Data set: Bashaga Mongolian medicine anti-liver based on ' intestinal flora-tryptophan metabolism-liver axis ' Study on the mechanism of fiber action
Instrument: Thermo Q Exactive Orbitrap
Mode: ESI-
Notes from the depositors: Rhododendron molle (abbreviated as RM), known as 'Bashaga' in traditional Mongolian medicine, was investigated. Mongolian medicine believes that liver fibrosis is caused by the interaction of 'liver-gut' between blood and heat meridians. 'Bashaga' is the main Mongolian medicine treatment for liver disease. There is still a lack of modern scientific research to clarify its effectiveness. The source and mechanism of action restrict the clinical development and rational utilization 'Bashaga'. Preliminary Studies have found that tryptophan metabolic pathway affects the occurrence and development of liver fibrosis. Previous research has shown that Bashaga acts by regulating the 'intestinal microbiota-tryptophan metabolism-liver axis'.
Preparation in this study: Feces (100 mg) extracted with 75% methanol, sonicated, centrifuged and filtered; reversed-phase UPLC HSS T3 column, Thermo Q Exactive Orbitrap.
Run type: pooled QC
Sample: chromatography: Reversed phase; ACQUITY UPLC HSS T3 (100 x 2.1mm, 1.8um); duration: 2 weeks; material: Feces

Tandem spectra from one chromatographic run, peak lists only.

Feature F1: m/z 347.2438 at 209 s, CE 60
{61.987, 100%}|{79.956, 98%}|{80.964, 67%}|{59.012, 25%}
{57.033, 24%}|{96.959, 21%}|{121.028, 17%}|{347.244, 16%}
{192.873, 13%}|{174.838, 13%}|{50.929, 11%}

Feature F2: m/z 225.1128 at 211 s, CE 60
{59.012, 100%}|{66.033, 22%}|{61.987, 18%}|{104.927, 17%}
{81.952, 15%}|{96.959, 13%}|{79.956, 13%}

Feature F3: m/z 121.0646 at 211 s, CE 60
{108.020, 100%}|{93.033, 86%}|{95.012, 78%}|{119.049, 76%}
{92.025, 72%}|{91.017, 69%}|{65.038, 30%}|{106.041, 22%}
{121.064, 17%}|{114.044, 15%}|{51.012, 15%}|{63.961, 14%}
{67.018, 14%}|{87.938, 13%}

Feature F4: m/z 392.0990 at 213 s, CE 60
{61.987, 100%}|{80.964, 25%}|{79.956, 14%}

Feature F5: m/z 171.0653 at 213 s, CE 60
{61.987, 100%}|{124.890, 28%}|{103.041, 21%}|{128.560, 21%}
{130.465, 20%}|{74.513, 18%}|{74.192, 16%}

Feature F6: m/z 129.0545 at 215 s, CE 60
{92.345, 100%}|{107.924, 85%}|{105.383, 85%}|{118.826, 75%}
{92.340, 73%}|{59.179, 72%}|{123.204, 72%}|{110.622, 64%}
{60.870, 63%}

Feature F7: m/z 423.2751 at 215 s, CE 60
{59.012, 100%}|{80.964, 66%}|{61.987, 50%}|{79.956, 50%}
{96.959, 17%}

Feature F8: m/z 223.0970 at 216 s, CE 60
{79.956, 100%}|{81.033, 31%}|{66.033, 21%}|{150.116, 21%}
{100.028, 21%}|{61.987, 20%}|{51.947, 17%}

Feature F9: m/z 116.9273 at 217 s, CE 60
{99.924, 100%}|{116.927, 17%}|{100.925, 9%}

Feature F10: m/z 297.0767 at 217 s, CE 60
{119.049, 100%}|{93.033, 41%}|{117.033, 30%}|{91.054, 6%}
{65.038, 6%}|{244.022, 5%}|{67.018, 5%}|{202.848, 5%}
{72.928, 4%}|{70.006, 4%}

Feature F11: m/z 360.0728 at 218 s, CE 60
{61.987, 100%}|{80.964, 6%}|{119.049, 5%}

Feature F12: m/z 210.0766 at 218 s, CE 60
{66.033, 100%}|{95.010, 6%}|{61.987, 6%}|{198.183, 6%}
{58.986, 5%}

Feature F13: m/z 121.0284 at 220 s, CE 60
{121.028, 100%}|{92.342, 68%}|{93.033, 22%}|{89.572, 16%}
{74.850, 16%}|{65.697, 14%}

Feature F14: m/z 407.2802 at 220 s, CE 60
{61.987, 100%}|{80.964, 57%}|{79.956, 26%}|{123.008, 21%}
{402.463, 14%}|{96.959, 13%}|{108.053, 12%}

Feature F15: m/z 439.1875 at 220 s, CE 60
{134.036, 100%}|{61.987, 97%}|{135.044, 65%}|{133.028, 30%}
{96.959, 15%}|{210.221, 14%}|{260.004, 13%}

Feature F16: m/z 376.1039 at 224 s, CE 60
{61.987, 100%}

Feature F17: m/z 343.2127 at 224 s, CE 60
{79.956, 100%}|{80.964, 75%}|{59.012, 60%}|{61.987, 57%}
{259.067, 49%}|{103.050, 46%}|{93.934, 43%}|{87.111, 43%}

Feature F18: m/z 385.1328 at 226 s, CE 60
{79.956, 100%}|{80.964, 30%}

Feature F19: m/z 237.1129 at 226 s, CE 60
{79.956, 100%}|{81.033, 57%}|{232.987, 17%}|{153.018, 16%}
{81.081, 15%}|{61.893, 14%}

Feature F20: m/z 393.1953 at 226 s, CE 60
{79.956, 100%}|{80.964, 7%}

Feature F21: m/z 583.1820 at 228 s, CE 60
{61.987, 100%}|{96.959, 24%}|{362.296, 15%}|{93.021, 14%}
{68.999, 12%}|{58.946, 11%}

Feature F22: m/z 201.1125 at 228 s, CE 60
{92.344, 100%}|{139.112, 66%}|{144.214, 50%}|{92.240, 42%}
{57.778, 40%}|{60.428, 36%}|{52.654, 35%}|{53.336, 31%}

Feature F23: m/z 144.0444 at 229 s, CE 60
{144.044, 100%}|{116.049, 8%}|{85.929, 7%}|{88.880, 6%}
{57.937, 6%}

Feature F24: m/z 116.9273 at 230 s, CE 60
{99.924, 100%}|{116.927, 14%}|{100.924, 10%}

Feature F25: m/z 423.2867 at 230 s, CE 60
{61.987, 100%}|{80.964, 57%}|{57.033, 55%}|{95.049, 43%}
{59.012, 37%}|{93.033, 29%}|{326.986, 24%}|{69.033, 20%}

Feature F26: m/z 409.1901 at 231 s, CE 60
{80.964, 100%}|{79.956, 31%}|{61.987, 9%}|{374.013, 5%}
{356.348, 5%}|{213.266, 5%}|{402.409, 4%}

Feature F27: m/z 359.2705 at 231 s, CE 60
{93.033, 100%}|{95.049, 81%}|{79.956, 30%}|{214.932, 22%}
{61.987, 22%}|{310.851, 22%}|{65.038, 20%}

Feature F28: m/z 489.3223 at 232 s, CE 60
{96.958, 100%}|{61.987, 99%}|{111.119, 76%}|{280.223, 62%}
{176.785, 61%}|{89.071, 57%}|{55.027, 51%}

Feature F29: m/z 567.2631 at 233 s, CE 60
{96.959, 100%}|{79.956, 55%}|{61.987, 25%}|{95.951, 9%}
{80.964, 9%}|{347.379, 6%}|{147.832, 5%}|{63.052, 5%}

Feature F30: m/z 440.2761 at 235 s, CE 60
{61.987, 100%}|{92.343, 20%}|{115.657, 5%}|{58.718, 4%}
{79.956, 4%}|{234.897, 4%}|{63.579, 4%}

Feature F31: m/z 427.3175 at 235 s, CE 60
{61.987, 100%}|{96.959, 38%}|{186.096, 27%}|{95.958, 27%}
{62.006, 23%}

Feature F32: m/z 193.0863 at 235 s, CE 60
{101.923, 100%}|{61.987, 53%}|{79.956, 14%}|{58.923, 10%}
{117.014, 10%}

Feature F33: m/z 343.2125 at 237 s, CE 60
{61.987, 100%}|{137.817, 81%}|{325.812, 77%}|{159.846, 69%}
{138.844, 68%}

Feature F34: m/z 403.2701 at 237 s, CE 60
{125.870, 100%}|{134.148, 93%}|{372.040, 91%}|{297.190, 83%}

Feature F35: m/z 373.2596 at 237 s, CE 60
{79.956, 100%}|{359.304, 95%}|{305.960, 84%}|{57.033, 83%}
{80.963, 82%}|{66.941, 79%}|{52.042, 68%}

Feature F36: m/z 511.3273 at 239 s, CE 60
{61.987, 100%}|{80.964, 98%}|{79.956, 82%}|{96.958, 74%}
{420.077, 65%}|{244.959, 57%}|{327.043, 54%}|{407.831, 50%}
{77.027, 44%}

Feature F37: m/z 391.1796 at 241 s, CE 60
{80.964, 100%}|{79.956, 30%}|{78.958, 13%}|{61.987, 7%}
{252.135, 6%}|{110.086, 5%}|{57.890, 5%}

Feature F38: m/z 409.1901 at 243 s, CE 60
{80.964, 100%}|{79.956, 31%}|{96.959, 22%}|{61.987, 4%}

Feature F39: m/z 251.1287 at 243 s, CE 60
{92.341, 100%}|{87.769, 72%}|{153.341, 68%}|{158.521, 67%}
{65.758, 65%}|{160.990, 64%}|{92.345, 64%}|{64.478, 60%}
{60.748, 58%}|{93.434, 55%}|{56.214, 55%}|{82.647, 54%}
{52.808, 51%}|{56.593, 51%}

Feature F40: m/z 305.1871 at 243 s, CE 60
{59.012, 100%}|{178.024, 58%}|{207.851, 48%}|{191.041, 45%}
{72.044, 45%}|{207.871, 44%}|{107.945, 43%}

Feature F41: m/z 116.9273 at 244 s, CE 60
{99.924, 100%}|{100.924, 9%}|{116.927, 6%}

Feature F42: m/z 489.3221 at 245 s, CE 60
{96.959, 100%}|{417.902, 99%}|{170.092, 95%}|{103.085, 88%}
{61.987, 87%}

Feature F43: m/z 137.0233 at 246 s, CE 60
{93.033, 100%}|{65.038, 8%}|{96.896, 4%}

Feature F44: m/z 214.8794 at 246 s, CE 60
{122.893, 100%}|{61.987, 59%}|{144.008, 10%}

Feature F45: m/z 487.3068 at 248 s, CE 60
{96.959, 100%}|{61.987, 57%}|{328.720, 45%}|{391.293, 45%}
{109.051, 42%}|{62.006, 32%}

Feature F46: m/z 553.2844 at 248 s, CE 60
{96.959, 100%}|{79.956, 62%}|{95.951, 40%}|{61.987, 10%}
{520.875, 10%}|{249.288, 10%}|{340.811, 10%}|{502.878, 10%}
{59.012, 9%}|{82.988, 7%}

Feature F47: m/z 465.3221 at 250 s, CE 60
{78.957, 100%}|{109.954, 79%}|{61.987, 74%}|{424.362, 71%}
{98.008, 65%}|{59.981, 65%}|{438.054, 64%}

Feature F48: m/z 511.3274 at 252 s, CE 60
{61.987, 100%}|{469.374, 54%}|{382.750, 52%}|{347.768, 51%}
{76.879, 48%}|{375.746, 47%}|{54.896, 41%}

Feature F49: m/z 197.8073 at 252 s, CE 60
{162.838, 100%}|{160.841, 53%}|{61.987, 47%}|{103.919, 12%}
{104.919, 10%}|{60.960, 7%}

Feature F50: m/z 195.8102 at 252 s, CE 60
{103.919, 100%}|{61.987, 21%}|{160.841, 18%}

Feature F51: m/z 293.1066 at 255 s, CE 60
{96.959, 100%}|{79.956, 10%}|{179.954, 5%}|{140.081, 5%}
{226.158, 5%}|{193.953, 5%}|{152.117, 4%}

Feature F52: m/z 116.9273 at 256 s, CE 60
{99.924, 100%}|{116.927, 15%}|{100.924, 8%}

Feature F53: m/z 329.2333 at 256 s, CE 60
{161.023, 100%}|{329.232, 72%}|{151.003, 67%}|{107.013, 58%}
{187.003, 56%}|{240.209, 50%}|{303.825, 49%}|{79.956, 48%}
{113.141, 46%}|{107.993, 45%}|{89.079, 44%}|{239.955, 43%}
{67.972, 40%}

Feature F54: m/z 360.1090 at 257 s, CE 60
{61.987, 100%}

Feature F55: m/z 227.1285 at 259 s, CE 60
{126.904, 100%}|{119.945, 51%}|{126.159, 51%}|{174.065, 50%}

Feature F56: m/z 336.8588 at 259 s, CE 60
{92.344, 100%}|{87.924, 25%}|{92.339, 24%}|{212.819, 22%}
{228.597, 21%}|{51.576, 18%}|{57.424, 18%}|{62.803, 17%}
{64.312, 17%}|{52.360, 16%}|{63.562, 15%}|{50.455, 14%}

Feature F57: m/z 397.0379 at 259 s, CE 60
{143.049, 100%}|{236.281, 68%}|{161.997, 58%}|{342.154, 56%}

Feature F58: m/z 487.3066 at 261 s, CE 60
{96.959, 100%}|{487.310, 35%}|{69.033, 23%}|{152.049, 21%}
{79.956, 18%}

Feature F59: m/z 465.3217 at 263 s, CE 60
{92.341, 100%}|{78.958, 74%}|{351.598, 47%}|{208.716, 45%}
{205.636, 45%}|{178.787, 44%}|{87.779, 43%}|{69.942, 42%}
{57.094, 39%}|{56.558, 35%}|{61.753, 34%}

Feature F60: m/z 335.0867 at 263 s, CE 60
{112.988, 100%}|{68.894, 98%}|{62.091, 81%}|{53.001, 75%}

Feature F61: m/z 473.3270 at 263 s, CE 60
{281.135, 100%}|{307.100, 92%}|{265.768, 83%}|{362.285, 78%}
{82.012, 75%}|{73.992, 73%}

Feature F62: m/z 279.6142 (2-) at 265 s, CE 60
{96.959, 100%}|{79.956, 81%}|{126.904, 10%}|{92.343, 9%}
{332.222, 7%}|{362.640, 6%}|{342.086, 6%}|{230.256, 6%}
{80.386, 5%}|{195.061, 5%}|{529.812, 5%}|{74.003, 5%}
{143.541, 5%}|{100.324, 5%}

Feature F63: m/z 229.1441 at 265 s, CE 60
{92.341, 100%}|{74.072, 88%}|{83.636, 77%}|{52.418, 75%}
{52.327, 59%}

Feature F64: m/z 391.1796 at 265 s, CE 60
{80.964, 100%}|{79.956, 24%}|{126.147, 7%}|{191.866, 7%}
{166.048, 6%}

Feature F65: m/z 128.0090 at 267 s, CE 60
{92.343, 100%}|{63.138, 24%}|{72.243, 23%}|{68.743, 20%}
{50.771, 17%}|{56.030, 16%}|{51.784, 16%}

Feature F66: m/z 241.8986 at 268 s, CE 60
{103.919, 100%}|{61.987, 17%}

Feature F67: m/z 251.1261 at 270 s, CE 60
{183.138, 100%}|{61.908, 67%}|{88.030, 65%}|{98.924, 60%}
{67.951, 53%}

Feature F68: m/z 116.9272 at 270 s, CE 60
{99.924, 100%}|{116.927, 17%}|{100.924, 5%}

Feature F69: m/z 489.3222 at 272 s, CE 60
{83.049, 100%}|{408.353, 64%}|{61.987, 59%}|{345.381, 59%}
{458.553, 56%}|{205.127, 55%}|{51.079, 55%}|{68.056, 52%}

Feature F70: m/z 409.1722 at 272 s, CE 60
{80.964, 100%}|{96.958, 16%}|{79.956, 9%}|{131.120, 9%}
{211.087, 8%}|{302.783, 7%}|{312.074, 7%}|{69.903, 7%}
{51.059, 6%}|{59.941, 6%}

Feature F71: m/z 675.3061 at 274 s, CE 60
{272.711, 100%}|{119.108, 95%}|{190.960, 90%}|{520.960, 88%}
{357.216, 88%}|{148.148, 87%}|{340.676, 79%}|{68.051, 72%}
{52.990, 62%}

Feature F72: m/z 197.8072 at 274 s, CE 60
{162.838, 100%}|{160.841, 33%}|{61.987, 28%}|{103.919, 6%}
{149.857, 4%}

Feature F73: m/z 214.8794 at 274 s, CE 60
{122.893, 100%}|{61.987, 63%}|{144.008, 11%}

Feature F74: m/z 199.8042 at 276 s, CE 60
{162.838, 100%}|{164.835, 99%}|{61.987, 49%}|{70.892, 10%}

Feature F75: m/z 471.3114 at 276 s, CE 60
{96.959, 100%}|{61.987, 27%}|{471.316, 24%}|{134.133, 24%}
{383.257, 24%}|{383.207, 22%}|{281.000, 22%}|{397.448, 22%}
{350.818, 21%}|{105.020, 19%}|{147.074, 18%}

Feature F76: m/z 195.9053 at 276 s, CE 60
{103.919, 100%}|{160.841, 26%}|{61.987, 19%}

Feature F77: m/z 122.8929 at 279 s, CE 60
{88.961, 100%}|{89.444, 85%}|{58.712, 81%}

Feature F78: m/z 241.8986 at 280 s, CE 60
{103.919, 100%}|{61.987, 19%}

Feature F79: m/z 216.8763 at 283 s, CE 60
{124.890, 100%}|{61.987, 65%}

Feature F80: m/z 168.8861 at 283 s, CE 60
{122.893, 100%}|{61.987, 98%}|{92.341, 6%}|{88.558, 5%}
{71.787, 4%}|{90.825, 4%}|{50.844, 4%}

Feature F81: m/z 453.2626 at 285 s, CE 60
{78.958, 100%}|{152.763, 8%}|{255.484, 7%}|{210.588, 7%}
{80.572, 6%}|{50.411, 6%}

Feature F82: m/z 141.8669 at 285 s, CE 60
{128.606, 100%}|{87.616, 95%}|{138.646, 92%}|{123.251, 85%}
{55.258, 82%}|{55.084, 77%}|{53.037, 71%}|{55.221, 70%}

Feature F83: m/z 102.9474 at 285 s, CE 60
{77.861, 100%}|{63.162, 95%}|{54.903, 87%}|{52.338, 82%}
{51.534, 77%}|{69.373, 73%}

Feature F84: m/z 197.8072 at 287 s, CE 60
{162.838, 100%}|{160.841, 38%}|{61.987, 13%}

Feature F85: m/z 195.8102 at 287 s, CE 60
{103.919, 100%}|{160.841, 31%}|{61.987, 21%}

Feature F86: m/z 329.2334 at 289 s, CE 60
{92.343, 100%}|{171.991, 20%}|{70.244, 19%}|{116.396, 19%}
{125.220, 18%}|{108.350, 17%}|{71.655, 17%}|{53.349, 17%}
{50.436, 16%}

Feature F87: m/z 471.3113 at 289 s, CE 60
{96.959, 100%}|{92.343, 38%}|{79.956, 12%}|{76.209, 10%}
{396.521, 9%}|{139.217, 9%}|{435.932, 9%}|{73.640, 8%}
{54.625, 8%}|{58.784, 8%}

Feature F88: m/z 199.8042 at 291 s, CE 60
{164.834, 100%}|{162.838, 75%}|{61.987, 20%}|{124.988, 12%}

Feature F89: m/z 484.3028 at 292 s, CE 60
{61.987, 100%}

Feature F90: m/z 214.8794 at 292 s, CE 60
{122.893, 100%}|{61.987, 53%}|{144.008, 12%}

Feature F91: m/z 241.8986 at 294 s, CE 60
{103.919, 100%}|{61.987, 21%}
